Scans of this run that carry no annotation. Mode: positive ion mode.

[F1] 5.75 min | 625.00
91.055:20 105.070:17 112.112:18 114.092:58 123.081:24 133.087:22 135.081:19 149.024:34 207.066:21 240.175:72 244.206:22 252.175:55 256.207:29 420.234:35 431.224:18 475.252:28 521.164:26 577.396:28 582.322:100 582.823:46 583.328:21 618.456:29

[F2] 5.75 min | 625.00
91.055:25 112.112:22 114.092:69 123.081:32 133.087:23 135.081:26 149.024:47 207.067:29 210.128:26 229.049:24 240.175:95 244.206:28 252.175:67 256.206:36 279.093:23 431.225:24 442.246:28 475.251:24 577.393:23 582.322:100 582.823:52 618.457:49

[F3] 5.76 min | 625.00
91.055:25 114.092:68 123.081:27 135.082:25 149.024:46 166.051:22 207.066:31 210.129:26 229.049:27 240.175:100 244.206:30 252.175:64 256.206:33 279.094:23 315.178:27 431.224:25 442.246:44 575.893:23 582.322:66 582.823:33 618.456:68 619.458:23

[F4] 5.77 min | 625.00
112.113:20 114.092:61 123.080:22 135.081:26 138.091:20 149.023:39 207.066:28 210.126:19 229.048:32 240.175:100 244.206:31 252.175:64 256.207:31 315.178:28 435.127:28 442.246:68 442.747:24 521.293:21 575.892:23 582.322:31 618.455:65 619.459:19

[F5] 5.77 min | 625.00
91.055:23 112.113:22 114.091:66 119.086:22 123.081:25 135.081:24 149.024:38 207.066:30 210.129:23 224.143:20 229.048:44 240.175:100 244.206:31 252.175:71 256.207:32 315.178:34 435.127:38 442.245:72 442.748:30 475.250:30 575.893:25 618.456:44

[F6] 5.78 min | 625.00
91.054:22 112.113:21 114.092:69 123.081:26 135.080:25 149.023:32 207.066:34 210.131:29 229.048:51 240.175:100 241.178:21 244.206:36 252.175:73 256.206:28 279.095:22 315.178:38 435.127:41 442.246:65 442.747:24 475.251:41 575.894:28 618.454:24

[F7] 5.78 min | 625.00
91.055:27 112.112:23 114.092:78 123.080:27 135.081:27 149.023:36 207.066:41 210.147:22 224.142:23 228.166:30 229.048:66 240.175:100 244.206:44 252.175:79 256.206:32 315.178:48 435.127:54 439.357:26 442.246:46 475.250:48 575.893:30 576.393:24

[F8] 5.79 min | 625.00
91.055:35 105.070:29 112.113:30 114.092:96 119.086:30 123.081:35 149.025:37 207.066:42 228.167:42 229.048:73 240.175:100 244.206:59 252.175:92 256.207:44 315.177:56 435.127:56 439.358:52 442.246:35 475.252:52 519.276:41 575.893:42 576.395:28

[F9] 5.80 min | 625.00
91.055:36 114.092:100 123.081:38 135.081:37 149.024:40 207.066:39 221.126:33 229.048:54 240.175:92 244.206:76 252.175:86 256.206:45 279.093:33 315.177:56 421.347:34 435.127:42 439.358:73 442.246:37 457.367:40 475.252:46 519.277:69 575.896:41

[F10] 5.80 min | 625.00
91.055:33 114.092:100 119.086:35 123.081:42 135.082:36 149.024:34 207.066:33 221.128:45 228.166:40 240.175:90 244.206:81 252.174:67 256.206:45 303.207:56 315.177:42 439.358:57 442.246:52 457.367:37 475.251:38 519.279:71 575.895:42 604.337:45

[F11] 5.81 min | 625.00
91.055:36 114.092:100 123.081:41 135.081:39 149.024:36 221.128:66 222.129:64 228.167:35 240.175:100 244.206:87 252.175:63 256.206:42 303.207:91 315.115:35 315.176:37 439.359:36 442.246:83 513.138:35 519.277:53 575.892:36 604.334:68 604.836:35

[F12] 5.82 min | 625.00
91.055:25 114.092:73 123.081:25 133.086:25 135.081:36 149.024:28 210.127:25 221.128:62 222.129:76 240.176:82 244.206:65 252.175:46 256.206:31 279.095:26 303.207:87 442.247:100 442.748:37 513.138:39 519.280:31 575.893:27 604.335:85 604.836:42

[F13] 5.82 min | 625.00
91.055:22 114.092:55 123.081:19 133.087:22 135.081:37 149.024:21 221.129:50 222.129:84 223.134:24 240.176:67 244.207:55 252.176:40 256.206:28 303.207:67 442.246:100 442.749:43 513.137:43 519.276:21 575.893:20 604.335:79 604.838:44 605.338:23

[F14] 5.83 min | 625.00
91.055:21 114.092:65 123.081:24 133.087:21 135.081:51 149.024:22 221.127:36 222.128:82 223.133:23 240.175:64 244.207:69 252.175:48 256.206:28 303.207:54 442.246:100 442.747:41 513.138:62 519.277:24 575.893:21 600.244:24 604.335:66 604.838:33

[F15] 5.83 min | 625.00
114.092:74 123.081:27 135.081:62 149.024:31 207.066:29 221.128:37 222.129:68 223.135:28 229.048:34 240.176:80 244.207:100 246.244:42 252.175:59 256.206:36 303.208:35 435.127:27 442.246:88 442.747:32 513.137:75 519.278:50 600.245:34 604.335:41

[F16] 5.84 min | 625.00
91.055:27 112.113:24 114.092:71 123.081:29 135.081:54 149.024:32 207.066:28 222.128:38 229.049:44 240.175:90 244.207:100 246.243:57 252.176:53 256.206:39 279.096:24 435.127:32 442.246:52 464.258:26 513.137:54 519.278:59 575.893:23 600.245:26

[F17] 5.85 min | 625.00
91.055:26 114.092:78 123.081:28 135.081:46 149.024:33 207.066:37 222.128:24 228.166:25 229.048:49 235.132:22 238.159:21 240.175:100 244.206:93 246.243:70 252.175:56 256.207:42 293.173:27 435.127:41 442.246:28 464.259:46 513.138:40 519.278:77

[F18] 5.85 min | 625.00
91.055:24 114.092:70 123.081:27 135.081:33 149.024:34 201.048:23 207.065:32 228.164:24 229.048:45 240.175:100 241.178:23 244.206:71 246.243:59 252.176:68 256.206:40 279.095:22 293.174:28 435.127:35 464.260:66 464.761:29 475.254:26 519.278:69

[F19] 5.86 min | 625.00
91.055:26 114.092:72 123.081:29 135.081:28 149.024:39 207.066:31 228.167:26 229.048:42 234.129:26 235.133:25 240.175:100 241.178:24 244.207:61 246.243:35 252.175:78 256.206:47 293.174:28 435.127:26 464.259:80 464.761:29 475.252:31 519.278:65

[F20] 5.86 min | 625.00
91.055:29 114.092:79 123.081:30 135.081:29 149.024:49 201.049:25 207.066:36 210.147:25 228.167:35 229.048:30 234.129:32 238.160:29 240.175:100 244.207:64 252.175:92 256.205:47 279.094:25 293.173:29 464.259:69 464.760:26 475.251:32 519.277:70

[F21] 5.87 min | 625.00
84.961:23 91.054:27 112.113:27 114.092:82 115.055:24 123.081:35 135.081:30 149.024:59 207.066:40 229.048:25 234.128:27 235.132:24 238.158:28 240.175:100 244.206:64 252.175:90 256.207:51 293.173:27 363.142:35 464.259:45 475.251:31 519.278:74

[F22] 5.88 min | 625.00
84.960:21 91.054:24 112.112:23 114.091:78 123.080:29 135.082:29 149.024:61 207.066:36 210.148:25 228.166:32 238.159:29 240.175:100 244.206:55 252.175:83 256.206:49 265.108:21 279.094:25 363.142:34 403.100:23 464.260:27 475.251:24 519.277:78

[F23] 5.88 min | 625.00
84.960:21 91.055:23 112.112:21 114.092:70 119.086:21 123.081:28 135.080:25 149.023:58 207.065:39 238.159:22 240.175:100 244.205:54 252.175:73 256.206:43 279.095:25 348.256:21 363.142:36 403.101:27 423.362:24 464.259:31 475.250:21 519.278:78

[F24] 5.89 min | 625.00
91.055:19 114.092:59 119.086:18 123.081:23 135.081:19 149.024:53 207.065:35 229.048:21 240.175:100 241.177:22 244.206:49 246.131:31 252.175:62 256.207:39 279.094:20 348.253:28 363.142:28 403.100:29 423.361:34 464.258:39 475.251:17 519.277:64

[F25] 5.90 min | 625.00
91.055:21 114.092:59 123.081:25 135.081:20 149.024:49 207.066:33 229.048:24 240.175:100 241.179:21 244.206:50 246.131:38 252.175:59 256.206:38 279.095:20 315.115:20 348.253:33 363.143:24 403.101:34 423.362:41 464.259:72 464.761:26 519.278:55

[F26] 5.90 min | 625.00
91.054:19 114.092:59 123.081:22 133.087:21 135.081:19 149.024:45 207.066:33 229.048:24 240.175:88 244.206:45 246.131:34 252.175:54 256.206:38 279.095:19 315.113:26 348.254:25 403.101:34 423.362:29 464.259:100 464.761:43 519.277:42 563.302:22

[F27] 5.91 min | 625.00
91.055:17 114.092:55 123.081:20 146.061:16 149.024:50 207.066:38 210.149:16 229.048:27 240.175:69 244.207:42 246.132:21 252.175:44 256.206:32 279.094:17 315.113:33 348.254:17 403.100:38 464.259:100 464.761:43 465.261:21 519.277:28 563.305:30

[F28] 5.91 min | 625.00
91.054:17 105.071:17 114.092:54 123.081:22 135.082:20 146.061:17 149.024:60 203.083:23 207.066:41 229.048:32 240.176:66 244.207:48 252.175:42 256.207:37 279.094:20 315.114:41 403.101:49 464.261:100 464.761:38 465.264:17 519.279:22 563.304:32

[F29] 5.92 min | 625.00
91.055:26 114.092:70 123.081:29 128.064:24 135.081:30 149.024:100 203.083:30 207.066:62 228.168:37 229.048:59 240.175:80 244.207:74 252.175:59 254.191:28 256.206:52 315.114:52 403.100:85 464.260:99 464.761:37 519.280:29 557.164:64 563.305:37

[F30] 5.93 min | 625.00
91.055:24 105.071:25 114.092:73 123.081:31 135.081:25 149.024:90 207.067:63 228.175:24 229.048:56 240.175:73 244.206:66 252.175:62 254.191:29 256.207:55 315.114:36 403.101:82 424.267:54 464.258:50 486.272:39 519.278:32 557.164:100 558.168:26

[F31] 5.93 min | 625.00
91.055:17 105.070:14 114.092:41 123.081:19 135.081:17 149.024:57 207.066:39 229.048:31 240.175:53 244.207:44 252.175:39 254.191:16 256.206:36 403.101:48 424.267:88 425.269:24 464.259:15 486.271:32 486.775:15 519.278:27 557.163:100 558.167:23

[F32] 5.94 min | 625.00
91.055:11 114.092:29 123.081:11 128.064:10 133.098:10 135.081:10 149.024:28 207.066:18 229.049:14 240.175:33 244.207:27 252.175:26 254.191:10 256.206:25 403.101:20 424.267:100 425.269:23 440.234:12 486.272:25 519.277:23 557.164:84 558.167:23

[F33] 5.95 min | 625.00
91.055:9 105.071:8 114.092:21 123.081:11 128.063:8 149.024:21 207.065:11 229.049:9 240.176:32 244.207:20 252.176:21 254.191:12 256.207:21 403.101:13 424.267:98 425.270:25 440.233:12 475.251:10 486.272:15 519.278:20 557.164:100 558.167:27

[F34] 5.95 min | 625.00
91.055:8 114.092:17 123.081:8 135.081:6 149.024:14 207.066:10 229.049:7 240.175:23 244.206:16 252.175:17 254.191:13 256.206:17 279.095:6 403.100:10 424.267:63 425.269:14 440.234:9 475.252:10 486.272:7 519.279:18 557.164:100 558.167:26

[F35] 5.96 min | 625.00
91.054:7 105.071:7 114.091:18 115.055:6 123.080:8 135.082:8 149.024:18 207.066:11 229.048:8 240.175:24 244.207:17 252.176:19 254.191:22 256.206:20 389.252:8 403.101:13 424.267:41 425.269:9 475.253:11 519.279:14 557.164:100 558.167:26

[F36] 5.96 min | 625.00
91.055:11 105.071:11 114.091:26 123.081:12 149.024:29 207.065:20 229.048:15 240.175:37 244.206:28 252.176:30 254.192:48 256.206:29 389.251:13 403.100:24 424.267:31 455.351:12 475.252:13 513.137:14 519.280:13 557.164:100 558.166:26 563.303:16

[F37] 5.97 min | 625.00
91.055:21 114.092:48 123.081:21 149.024:58 207.067:43 229.048:33 240.175:59 244.207:56 252.175:53 254.192:100 256.206:57 389.250:26 403.101:51 424.266:24 455.352:24 486.273:32 513.138:42 525.358:33 543.369:26 557.164:92 558.168:23 563.305:46

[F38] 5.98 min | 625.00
114.092:59 123.081:26 149.024:64 207.066:50 229.048:37 240.175:73 244.206:70 252.175:75 254.192:100 256.206:71 258.222:34 389.252:34 403.100:61 421.347:38 439.358:34 486.272:67 486.775:28 513.138:68 525.357:66 543.369:50 557.163:40 563.304:67

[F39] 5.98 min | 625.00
91.055:29 114.092:66 123.081:29 149.024:56 207.067:45 229.048:33 240.175:70 244.206:71 252.175:83 254.192:82 256.206:70 389.250:41 403.100:48 421.347:47 439.358:35 486.272:100 486.774:44 513.137:60 525.357:83 526.361:30 543.367:65 563.305:68

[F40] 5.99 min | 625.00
114.092:48 123.081:20 135.081:21 149.024:33 207.066:26 228.166:20 229.049:20 240.175:53 244.207:55 252.176:70 254.192:45 256.206:55 389.251:51 403.101:25 421.347:27 439.357:23 486.272:100 486.774:44 513.138:30 525.358:48 543.368:36 563.304:45

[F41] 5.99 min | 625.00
91.055:22 114.092:50 123.080:20 128.063:19 135.081:28 149.024:26 240.176:49 244.207:53 252.175:83 254.191:46 256.206:64 258.222:19 279.094:20 315.116:19 351.212:31 389.251:69 486.272:100 486.775:45 519.279:31 525.357:30 543.368:21 563.304:45

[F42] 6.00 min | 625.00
91.054:26 112.112:20 114.092:58 115.055:21 123.081:25 135.081:41 149.024:23 207.066:22 240.175:46 244.206:56 252.175:100 254.191:52 256.206:65 258.221:21 279.094:22 351.214:35 389.250:86 486.271:81 486.774:38 508.286:20 519.278:42 563.303:57

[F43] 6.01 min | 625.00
91.055:24 105.071:19 114.092:55 123.081:23 135.081:50 149.024:24 207.067:19 236.143:20 240.175:38 244.207:59 252.176:100 253.179:19 254.191:58 256.206:65 351.213:33 389.251:94 486.273:46 508.285:27 519.279:49 563.304:78 564.305:21 607.332:26

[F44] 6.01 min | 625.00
91.054:19 114.092:51 123.081:21 135.080:55 149.024:28 240.174:41 244.206:49 252.175:91 253.179:19 254.192:60 256.206:65 272.202:19 279.095:20 389.251:100 441.210:21 486.273:22 508.285:29 519.279:44 563.304:97 564.309:28 576.385:20 607.330:33

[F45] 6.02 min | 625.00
91.055:16 114.092:40 123.081:20 135.081:41 149.024:21 207.065:15 228.169:22 240.175:38 244.207:45 252.175:61 254.191:38 256.206:46 389.252:100 390.255:20 414.167:24 441.209:19 508.286:21 519.280:29 563.304:82 564.308:20 576.385:18 607.331:25

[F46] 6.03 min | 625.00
91.055:15 114.092:36 123.081:15 135.081:31 149.024:17 228.165:14 233.094:21 240.175:39 244.207:44 252.175:45 254.191:31 256.206:41 266.190:14 389.251:100 390.254:19 414.167:28 441.208:14 519.280:20 563.303:54 564.307:14 576.385:14 601.190:33

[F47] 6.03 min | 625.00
91.055:13 107.086:12 114.092:30 123.081:14 135.081:22 149.025:16 201.047:13 233.092:16 240.175:31 244.207:40 252.175:34 254.191:24 256.207:34 266.184:22 279.095:15 389.252:100 390.255:19 414.167:29 519.280:13 563.303:33 601.190:98 602.194:29

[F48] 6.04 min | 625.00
91.055:7 107.086:7 114.092:14 121.101:6 123.081:6 135.081:10 149.024:7 240.175:14 244.207:16 252.176:14 254.192:9 256.207:16 266.175:9 266.192:6 282.139:7 389.252:46 390.255:9 414.168:8 563.303:15 601.190:100 602.193:28 603.197:6

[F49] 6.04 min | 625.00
91.055:5 107.086:5 114.092:8 121.102:5 135.081:7 149.023:4 180.175:5 240.175:8 244.206:9 252.175:7 254.192:6 256.206:10 266.177:10 282.138:6 389.252:29 390.255:5 471.185:5 508.285:4 563.304:10 601.189:100 602.193:28 603.197:7

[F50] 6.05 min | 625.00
91.055:4 107.086:4 114.092:6 135.081:6 149.024:4 180.176:4 240.175:6 244.206:5 252.174:5 254.192:4 256.206:8 266.176:7 282.139:5 389.252:22 390.255:5 471.186:4 508.285:6 563.304:8 601.190:100 602.193:29 603.196:7 617.164:4

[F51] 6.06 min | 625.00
91.054:2 107.086:2 114.092:4 135.081:4 149.024:3 222.128:2 240.175:4 244.206:4 252.175:4 254.192:4 256.206:6 266.175:4 389.251:17 390.254:3 508.285:6 508.788:3 563.304:5 601.189:100 601.437:4 602.193:30 603.196:7 617.163:4

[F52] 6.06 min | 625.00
114.092:3 135.081:2 149.024:3 222.128:3 240.175:3 244.207:3 252.174:3 254.192:5 256.206:4 266.185:3 389.251:13 390.255:2 508.285:7 508.787:3 563.302:3 601.190:100 601.437:4 602.193:29 603.196:7 617.164:4

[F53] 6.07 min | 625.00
114.092:3 135.081:2 149.024:3 222.128:3 240.176:3 244.206:3 252.175:3 254.192:8 256.206:5 258.222:2 266.187:2 389.251:12 390.255:2 473.146:2 508.285:8 508.787:4 563.305:2 601.190:100 601.437:4 602.193:29 603.196:7 617.164:4

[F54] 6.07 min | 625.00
114.092:5 135.081:2 149.023:4 222.128:5 240.175:4 244.206:4 252.175:4 254.191:12 255.194:2 256.206:6 258.222:3 266.190:3 389.251:14 390.254:3 508.285:9 508.787:4 563.303:3 601.189:100 601.437:3 602.193:29 603.196:6 617.164:5

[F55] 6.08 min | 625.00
114.092:10 135.081:5 149.024:5 222.128:8 236.143:5 240.175:8 244.207:8 252.175:9 254.191:19 256.206:13 258.221:8 266.191:5 389.251:25 390.255:5 508.285:11 508.787:5 519.279:5 563.305:6 601.189:100 602.193:27 603.196:7 607.330:4

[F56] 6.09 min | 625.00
114.092:25 149.024:11 222.129:25 228.167:12 236.144:14 240.175:21 244.207:22 252.175:26 254.191:35 256.206:34 258.222:20 266.192:13 351.214:12 389.252:57 390.254:12 508.285:13 519.278:15 530.297:10 563.304:20 601.189:100 602.193:27 607.330:17

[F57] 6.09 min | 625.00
91.055:20 114.092:50 123.081:23 135.081:21 222.129:66 236.144:27 240.175:38 244.206:44 252.176:56 254.191:55 256.206:66 258.221:45 266.192:23 351.214:26 389.252:100 390.255:19 423.364:21 441.210:19 519.278:33 563.304:50 601.189:62 607.330:37

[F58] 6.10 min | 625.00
91.055:28 114.092:71 123.081:29 135.081:35 222.129:95 236.144:30 240.176:49 244.206:60 252.175:69 254.191:68 256.206:92 258.222:55 266.191:37 268.208:27 351.215:27 389.251:100 423.362:38 441.209:53 519.278:54 563.304:72 601.188:27 607.329:45

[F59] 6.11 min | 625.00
91.054:32 114.092:81 123.081:34 135.080:41 222.128:87 240.174:54 244.207:60 252.175:65 254.191:57 256.207:100 258.222:58 266.192:35 268.208:33 279.095:29 315.116:32 389.251:80 423.363:35 441.211:99 519.278:57 563.303:63 607.331:51 619.441:49

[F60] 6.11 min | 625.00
91.055:31 114.092:76 135.081:49 222.128:53 240.175:50 242.190:29 244.207:56 252.175:58 254.191:51 256.207:88 258.222:57 266.192:37 279.094:29 315.117:51 389.251:57 441.210:100 519.277:48 541.353:31 563.306:50 607.331:60 619.440:84 620.444:29

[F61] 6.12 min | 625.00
91.055:30 114.092:65 123.081:31 135.081:50 240.175:54 242.191:29 244.206:48 252.174:50 254.191:51 256.207:84 258.222:53 266.193:38 315.116:75 389.250:38 441.210:71 519.278:49 530.299:34 541.353:38 563.303:44 607.330:90 619.441:100 620.444:33

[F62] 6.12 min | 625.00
91.055:22 114.092:44 135.081:38 240.175:40 242.191:25 244.206:31 252.175:45 254.191:39 256.207:53 258.222:40 266.192:29 315.115:64 441.210:30 506.356:47 519.278:31 530.298:47 530.800:22 541.353:22 563.305:47 607.330:100 608.335:31 619.441:63

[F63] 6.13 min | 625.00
114.092:36 123.081:17 135.081:28 240.175:32 242.191:22 244.207:24 252.176:41 254.191:38 256.207:44 258.222:32 266.193:23 315.115:48 455.352:38 506.357:64 507.361:18 519.281:19 530.298:56 530.800:25 563.305:54 607.331:100 608.333:29 619.441:35

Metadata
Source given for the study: cover crops
Sample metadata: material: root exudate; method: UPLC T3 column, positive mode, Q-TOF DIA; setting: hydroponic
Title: CoverCrop RootExudates LCMS/MS DIA
MassIVE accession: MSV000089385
